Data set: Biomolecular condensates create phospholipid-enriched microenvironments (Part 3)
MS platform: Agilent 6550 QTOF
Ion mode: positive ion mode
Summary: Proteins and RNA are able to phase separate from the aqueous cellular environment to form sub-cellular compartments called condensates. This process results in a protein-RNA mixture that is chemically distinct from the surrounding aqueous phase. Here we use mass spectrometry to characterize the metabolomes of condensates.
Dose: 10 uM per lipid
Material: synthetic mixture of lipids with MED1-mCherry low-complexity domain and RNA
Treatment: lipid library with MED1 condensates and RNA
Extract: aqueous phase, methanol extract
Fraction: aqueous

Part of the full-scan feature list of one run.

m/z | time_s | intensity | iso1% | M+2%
99.039 | 1600 | 9.7e3 | - | -
215.157 | 1600 | 9.3e3 | - | -
268.156 | 1600 | 9.1e3 | - | -
296.218 | 1602 | 3.6e4 | - | -
265.254 | 1602 | 3.2e4 | - | -
328.213 | 1602 | 3.2e4 | - | -
333.168 | 1602 | 2.5e4 | - | -
247.131 | 1602 | 2.5e4 | - | -
197.082 | 1602 | 2.4e4 | - | -
261.222 | 1602 | 1.4e4 | - | -
143.107 | 1602 | 1.1e4 | - | -
279.186 | 1603 | 4.2e4 | - | -
163.033 | 1603 | 3.4e4 | - | -
107.044 | 1603 | 3.3e4 | - | -
280.157 | 1603 | 1.5e4 | - | -
247.200 | 1603 | 1.4e4 | - | -
340.209 | 1603 | 1.3e4 | - | -
109.059 | 1603 | 1.2e4 | - | -
177.121 | 1603 | 1.1e4 | - | -
232.149 | 1603 | 1.1e4 | - | -
261.179 | 1603 | 9.3e3 | - | -
143.101 | 1603 | 9.2e3 | - | -
327.073 | 1603 | 9.1e3 | - | -
279.193 | 1604 | 4.4e4 | - | -
141.092 | 1604 | 3.8e4 | - | -
331.102 | 1604 | 2.8e4 | - | -
347.184 | 1604 | 2.8e4 | - | -
299.163 | 1604 | 2.7e4 | - | -
356.244 | 1604 | 2.7e4 | - | -
205.087 | 1604 | 2.4e4 | - | -
341.198 | 1604 | 2.3e4 | - | -
213.186 | 1604 | 2.2e4 | - | -
420.333 | 1604 | 2.2e4 | - | -
207.175 | 1604 | 1.9e4 | - | -
270.207 | 1604 | 1.8e4 | - | -
193.123 | 1604 | 1.7e4 | - | -
365.168 | 1604 | 1.5e4 | - | -
177.128 | 1604 | 1.4e4 | - | -
273.221 | 1604 | 1.4e4 | - | -
254.148 | 1604 | 1.3e4 | - | -
363.159 | 1604 | 1.3e4 | - | -
163.112 | 1604 | 1.1e4 | - | -
269.209 | 1604 | 1.1e4 | - | -
327.079 | 1604 | 1.1e4 | - | -
281.211 | 1604 | 1.0e4 | - | -
177.057 | 1604 | 1.0e4 | - | -
247.170 | 1604 | 1.0e4 | - | -
270.144 | 1604 | 9.6e3 | - | -
170.090 | 1604 | 9.3e3 | - | -
220.136 | 1605 | 2.6e4 | - | -
227.195 | 1605 | 2.6e4 | - | -
213.143 | 1605 | 2.4e4 | - | -
306.124 | 1605 | 2.4e4 | - | -
210.115 | 1605 | 1.7e4 | - | -
175.106 | 1605 | 1.6e4 | - | -
109.096 | 1605 | 1.5e4 | - | -
199.090 | 1605 | 1.1e4 | - | -
245.190 | 1606 | 1.4e4 | - | -
340.216 | 1606 | 1.4e4 | - | -
211.133 | 1606 | 1.3e4 | - | -
283.266 | 1606 | 1.3e4 | - | -
199.097 | 1606 | 1.2e4 | - | -
339.222 | 1606 | 1.1e4 | - | -
207.140 | 1607 | 1.0e4 | - | -
295.098 | 1608 | 4.4e4 | - | -
267.153 | 1608 | 4.2e4 | - | -
310.119 | 1608 | 1.7e4 | - | -
213.106 | 1608 | 1.7e4 | - | -
171.096 | 1608 | 1.6e4 | - | -
278.264 | 1608 | 9.6e3 | - | -
143.075 | 1608 | 9.3e3 | - | -
370.259 | 1609 | 3.7e4 | - | -
187.097 | 1609 | 2.4e4 | - | -
46.065 | 1609 | 2.2e4 | - | -
275.238 | 1609 | 1.3e4 | - | -
197.119 | 1609 | 1.1e4 | - | -
268.163 | 1609 | 8.8e3 | - | -
224.130 | 1610 | 3.3e4 | - | -
323.186 | 1610 | 2.5e4 | - | -
241.217 | 1610 | 2.4e4 | - | -
259.198 | 1610 | 1.9e4 | - | -
232.156 | 1610 | 1.1e4 | - | -
159.103 | 1610 | 9.1e3 | - | -
171.103 | 1612 | 1.9e4 | - | -
181.123 | 1612 | 1.5e4 | - | -
264.244 | 1612 | 1.2e4 | - | -
282.280 | 1613 | 2.4e4 | - | -
267.232 | 1613 | 1.1e4 | - | -
167.072 | 1613 | 1.1e4 | - | -
261.186 | 1613 | 9.7e3 | - | -
191.144 | 1613 | 9.4e3 | - | -
210.194 | 1614 | 2.3e4 | - | -
287.237 | 1614 | 1.6e4 | - | -
251.129 | 1614 | 1.4e4 | - | -
266.184 | 1614 | 1.3e4 | - | -
121.064 | 1614 | 1.2e4 | - | -
121.052 | 1614 | 1.1e4 | - | -
97.066 | 1614 | 1.1e4 | - | -
165.056 | 1615 | 4.9e4 | - | -
261.110 | 1615 | 3.1e4 | - | -
195.139 | 1615 | 1.9e4 | - | -
249.222 | 1616 | 3.8e4 | - | -
323.136 | 1616 | 3.4e4 | - | -
227.161 | 1616 | 2.9e4 | - | -
239.128 | 1616 | 2.6e4 | - | -
291.267 | 1616 | 2.5e4 | - | -
233.155 | 1616 | 1.1e4 | - | -
223.098 | 1616 | 9.8e3 | - | -
210.157 | 1616 | 9.2e3 | - | -
122.097 | 1616 | 9.0e3 | - | -
107.050 | 1617 | 3.6e4 | - | -
358.224 | 1617 | 1.5e4 | - | -
292.200 | 1617 | 1.4e4 | - | -
215.164 | 1617 | 1.0e4 | - | -
250.113 | 1617 | 1.0e4 | - | -
275.257 | 1618 | 1.3e4 | - | -
228.233 | 1618 | 1.1e4 | - | -
449.290 | 1618 | 1.1e4 | - | -
327.208 | 1619 | 3.4e4 | - | -
211.099 | 1619 | 1.8e4 | - | -
227.130 | 1619 | 1.5e4 | - | -
279.230 | 1619 | 1.2e4 | - | -
211.206 | 1619 | 1.0e4 | - | -
223.126 | 1620 | 1.6e4 | - | -
217.159 | 1620 | 8.9e3 | - | -
342.228 | 1621 | 2.5e4 | - | -
171.140 | 1621 | 2.1e4 | - | -
102.092 | 1621 | 1.2e4 | - | -
211.170 | 1622 | 1.3e4 | - | -
181.160 | 1622 | 1.3e4 | - | -
283.267 | 1622 | 1.2e4 | - | -
170.090 | 1622 | 9.1e3 | - | -
267.160 | 1623 | 4.3e4 | - | -
238.226 | 1623 | 4.3e4 | - | -
285.171 | 1623 | 3.0e4 | - | -
220.143 | 1623 | 2.6e4 | - | -
279.269 | 1623 | 1.5e4 | - | -
241.146 | 1623 | 1.0e4 | - | -
233.116 | 1623 | 9.8e3 | - | -
239.233 | 1623 | 8.9e3 | - | -
278.264 | 1623 | 8.9e3 | - | -
339.226 | 1624 | 1.1e4 | - | -
195.103 | 1626 | 3.6e4 | - | -
315.154 | 1626 | 2.0e4 | - | -
127.076 | 1626 | 1.8e4 | - | -
195.175 | 1626 | 1.4e4 | - | -
190.108 | 1626 | 1.1e4 | - | -
207.139 | 1626 | 9.8e3 | - | -
281.176 | 1627 | 1.3e4 | - | -
249.147 | 1627 | 1.1e4 | - | -
197.119 | 1627 | 9.8e3 | - | -
274.204 | 1627 | 9.4e3 | - | -
191.107 | 1628 | 2.3e4 | - | -
219.105 | 1628 | 2.0e4 | - | -
181.051 | 1629 | 2.5e4 | - | -
269.248 | 1629 | 2.0e4 | - | -
199.170 | 1629 | 1.9e4 | - | -
214.091 | 1629 | 1.9e4 | - | -
250.113 | 1629 | 9.5e3 | - | -
133.051 | 1629 | 9.5e3 | - | -
153.092 | 1630 | 2.1e4 | - | -
240.168 | 1630 | 1.5e4 | - | -
233.191 | 1630 | 1.5e4 | - | -
227.130 | 1630 | 1.3e4 | - | -
268.229 | 1630 | 1.3e4 | - | -
223.098 | 1630 | 1.1e4 | - | -
137.097 | 1630 | 1.0e4 | - | -
143.081 | 1630 | 1.0e4 | - | -
313.147 | 1630 | 1.0e4 | - | -
270.144 | 1630 | 9.3e3 | - | -
281.250 | 1631 | 1.1e4 | - | -
291.230 | 1632 | 1.5e4 | - | -
204.115 | 1634 | 3.7e4 | - | -
137.061 | 1634 | 2.9e4 | - | -
223.120 | 1635 | 1.6e4 | - | -
149.061 | 1637 | 4.5e4 | - | -
203.141 | 1637 | 2.7e4 | - | -
227.202 | 1637 | 2.6e4 | - | -
183.102 | 1637 | 2.2e4 | - | -
259.198 | 1637 | 1.8e4 | - | -
253.216 | 1637 | 1.4e4 | - | -
261.186 | 1637 | 1.0e4 | - | -
267.195 | 1638 | 2.3e4 | - | -
185.155 | 1638 | 1.4e4 | - | -
173.089 | 1638 | 1.3e4 | - | -
143.107 | 1638 | 1.1e4 | - | -
199.097 | 1638 | 1.0e4 | - | -
327.079 | 1638 | 8.8e3 | - | -
102.092 | 1639 | 1.2e4 | - | -
386.255 | 1640 | 1.0e4 | - | -
159.103 | 1640 | 1.0e4 | - | -
137.097 | 1640 | 8.9e3 | - | -
121.051 | 1642 | 1.0e4 | - | -
197.119 | 1644 | 1.1e4 | - | -
177.057 | 1644 | 1.0e4 | - | -
191.144 | 1646 | 9.0e3 | - | -
215.164 | 1647 | 9.1e3 | - | -
111.081 | 1648 | 1.1e4 | - | -
233.116 | 1648 | 1.0e4 | - | -
211.206 | 1648 | 9.9e3 | - | -
